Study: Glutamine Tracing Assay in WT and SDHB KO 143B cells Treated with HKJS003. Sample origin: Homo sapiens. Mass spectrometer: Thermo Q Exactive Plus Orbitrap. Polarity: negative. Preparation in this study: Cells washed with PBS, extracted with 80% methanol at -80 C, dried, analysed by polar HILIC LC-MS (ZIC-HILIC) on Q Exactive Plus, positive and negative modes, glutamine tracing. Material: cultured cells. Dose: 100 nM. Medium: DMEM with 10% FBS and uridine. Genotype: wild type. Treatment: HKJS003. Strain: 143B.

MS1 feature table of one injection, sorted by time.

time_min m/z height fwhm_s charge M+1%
12.52 329.094 6.1e4 10 - -
12.56 200.173 5.9e4 35 - -
12.56 118.932 5.6e4 54 - -
12.59 161.046 4.0e5 27 - -
12.59 116.024 3.2e5 40 - -
12.59 216.089 3.2e5 27 - -
12.59 214.073 2.7e5 27 - -
12.59 158.046 2.4e5 35 - -
12.59 228.089 2.2e5 3 - -
12.59 147.030 2.2e5 23 - -
12.59 178.062 2.0e5 36 - -
12.59 158.035 1.8e5 35 - -
12.59 159.030 1.7e5 35 - -
12.59 89.013 1.6e5 33 - -
12.59 162.030 1.4e5 35 - -
12.59 143.036 1.4e5 23 - -
12.59 135.019 1.4e5 40 - -
12.59 172.051 1.4e5 6 - -
12.59 230.105 1.3e5 7 - -
12.59 243.100 1.3e5 7 - -
12.59 155.036 1.3e5 35 - -
12.59 241.084 1.3e5 10 - -
12.59 226.073 1.2e5 8 - -
12.59 229.084 1.2e5 12 - -
12.59 182.046 1.2e5 17 - -
12.59 190.062 1.2e5 23 - -
12.59 240.089 1.1e5 4 - -
12.59 217.073 1.1e5 35 - -
12.59 218.068 1.1e5 26 - -
12.59 180.077 1.0e5 26 - -
12.59 189.041 1.0e5 16 - -
12.59 170.046 1.0e5 39 - -
12.59 230.068 9.8e4 6 - -
12.59 212.057 9.7e4 27 - -
12.59 227.105 9.2e4 6 - -
12.59 215.093 9.2e4 17 - -
12.59 253.085 8.5e4 4 - -
12.59 244.084 8.4e4 12 - -
12.59 144.019 8.4e4 20 - -
12.59 201.089 8.4e4 22 - -
12.59 223.074 7.7e4 10 - -
12.59 227.069 7.7e4 4 - -
12.59 215.057 7.5e4 9 - -
12.59 119.043 7.2e4 7 - -
12.59 199.097 6.8e4 139 - -
12.59 258.100 6.6e4 4 - -
12.59 218.104 6.5e4 14 - -
12.59 249.090 6.4e4 4 - -
12.59 227.094 6.2e4 4 - -
12.59 196.910 6.2e4 116 - -
12.59 252.101 6.0e4 23 - -
12.59 231.089 6.0e4 7 - -
12.59 271.095 5.9e4 16 - -
12.59 238.085 5.9e4 4 - -
12.59 234.100 5.9e4 6 - -
12.59 222.078 5.9e4 4 - -
12.59 229.073 5.9e4 6 - -
12.59 282.111 5.7e4 46 - -
12.59 92.032 5.7e4 7 - -
12.59 254.105 5.7e4 6 - -
12.59 130.050 5.6e4 64 - -
12.59 259.095 5.6e4 6 - -
12.59 242.068 5.5e4 6 - -
12.59 285.111 5.3e4 7 - -
12.59 95.060 5.3e4 19 - -
12.59 219.007 5.2e4 16 - -
12.61 116.079 6.6e4 178 - -
12.63 94.040 9.2e4 37 - -
12.63 167.057 9.0e4 90 - -
12.63 97.003 7.9e4 27 - -
12.63 182.056 6.4e4 12 - -
12.68 226.073 1.2e5 10 - -
12.68 96.044 6.6e4 37 - -
12.68 136.014 6.4e4 16 - -
12.68 112.003 5.9e4 7 - -
12.68 169.123 5.5e4 54 - -
12.71 140.046 1.7e5 42 - -
12.71 132.019 1.6e5 35 - -
12.71 104.024 1.2e5 16 - -
12.71 146.046 7.8e4 16 - -
12.71 161.913 7.4e4 190 - -
12.71 187.073 7.1e4 14 - -
12.71 109.003 6.4e4 7 - -
12.71 140.965 6.1e4 20 - -
12.73 125.035 3.9e5 42 - -
12.73 173.046 3.6e5 40 - -
12.73 173.083 3.1e5 27 - -
12.73 152.046 3.1e5 27 - -
12.73 120.019 2.4e5 36 - -
12.73 150.030 2.4e5 27 - -
12.73 183.067 2.0e5 27 - -
12.73 225.089 1.9e5 10 1 4
12.73 205.073 1.7e5 39 - -
12.73 172.051 1.6e5 9 - -
12.73 176.082 1.4e5 27 - -
12.73 165.077 1.4e5 40 - -
12.73 199.073 1.3e5 23 - -
12.73 232.084 1.3e5 4 - -
12.73 237.089 1.3e5 6 - -
12.73 115.014 1.3e5 40 - -
12.73 255.100 1.2e5 6 - -
12.73 149.035 1.2e5 27 - -
12.73 137.046 1.1e5 26 - -
12.73 84.019 1.1e5 14 - -
12.73 132.039 9.6e4 27 - -
12.73 118.004 9.3e4 24 - -
12.73 207.088 9.1e4 24 - -
12.73 246.100 8.6e4 10 - -
12.73 174.041 8.1e4 17 - -
12.73 172.070 7.7e4 17 - -
12.73 251.105 7.5e4 10 - -
12.73 158.054 7.3e4 9 - -
12.73 168.041 7.3e4 30 - -
12.73 117.045 7.2e4 9 - -
12.73 257.116 6.5e4 9 - -
12.73 206.068 6.4e4 6 - -
12.73 141.066 6.4e4 32 - -
12.73 106.044 6.2e4 7 - -
12.73 106.036 5.7e4 6 - -
12.73 181.072 5.6e4 6 - -
12.75 117.020 2.1e5 7 - -
12.87 117.019 1.7e5 6 - -
12.87 235.953 1.2e5 72 - -
12.87 218.104 5.5e4 9 - -
12.92 235.079 1.0e5 20 - -
12.92 213.084 5.7e4 13 - -
12.95 195.086 2.7e5 20 - -
12.95 156.077 6.9e4 20 - -
12.95 111.008 5.2e4 20 - -
12.95 174.101 5.2e4 12 - -
12.97 117.019 1.5e5 7 - -
12.97 293.064 9.0e4 19 - -
12.97 118.008 6.7e4 58 - -
12.97 164.065 6.6e4 13 - -
12.97 369.198 5.5e4 14 - -
12.99 74.992 2.0e5 48 - -
12.99 154.946 1.3e5 88 - -
12.99 178.059 8.0e4 12 - -
12.99 258.082 5.8e4 15 - -
12.99 173.957 5.6e4 26 - -
12.99 253.077 5.2e4 19 - -
13.04 169.123 6.3e4 49 - -
13.07 313.931 6.1e4 62 - -
13.12 206.163 5.5e4 48 - -
13.16 133.065 5.7e4 26 - -
13.19 126.019 8.2e4 19 - -
13.21 117.020 1.9e5 6 - -
13.21 232.084 1.3e5 3 - -
13.21 226.073 1.3e5 5 1 3
13.21 170.046 1.1e5 17 - -
13.21 190.062 1.1e5 17 - -
13.21 155.036 1.0e5 17 - -
13.21 182.047 1.0e5 14 - -
13.21 132.039 1.0e5 13 - -
13.21 224.094 9.7e4 3 - -
13.21 115.029 9.3e4 13 - -
13.21 118.004 8.6e4 14 - -
13.21 197.083 8.5e4 7 - -
13.21 201.089 8.2e4 12 - -
13.21 192.077 7.8e4 12 - -
13.21 220.084 7.6e4 6 - -
13.21 207.088 7.3e4 22 - -
13.21 218.104 7.0e4 19 - -
13.21 187.073 6.9e4 9 - -
13.21 146.046 6.4e4 13 - -
13.21 158.054 6.4e4 13 - -
13.21 197.057 5.8e4 12 - -
13.21 238.073 5.8e4 4 - -
13.21 164.065 5.7e4 14 - -
13.21 135.038 5.7e4 9 - -
13.21 215.068 5.6e4 9 - -
13.21 273.111 5.5e4 4 - -
13.21 215.057 5.3e4 16 - -
13.21 239.069 5.3e4 4 - -
13.21 149.082 5.2e4 9 - -
13.24 119.035 6.2e4 17 - -
13.26 76.003 8.6e4 19 - -
13.28 131.084 5.9e4 25 - -
13.31 133.991 5.9e4 29 - -
13.31 90.027 5.5e4 19 - -
13.33 117.020 1.1e5 9 - -
13.33 158.943 9.7e4 159 - -
13.33 118.050 5.7e4 30 - -
13.33 102.988 5.7e4 51 - -
13.33 96.044 5.6e4 17 - -
13.33 90.922 5.5e4 30 - -
13.33 141.055 5.5e4 33 - -
13.36 133.065 6.2e4 39 - -
13.38 74.992 2.0e5 13 - -
13.38 118.932 5.7e4 68 - -
13.45 186.157 5.7e4 45 - -
13.53 112.936 1.5e5 22 - -
13.53 168.041 9.8e4 28 - -
13.53 207.088 8.6e4 30 - -
13.53 164.065 8.4e4 35 - -
13.53 119.035 8.4e4 23 - -
13.53 218.104 7.4e4 49 - -
13.53 141.066 6.2e4 65 - -
13.55 84.019 1.1e5 42 - -
13.55 219.088 8.6e4 38 - -
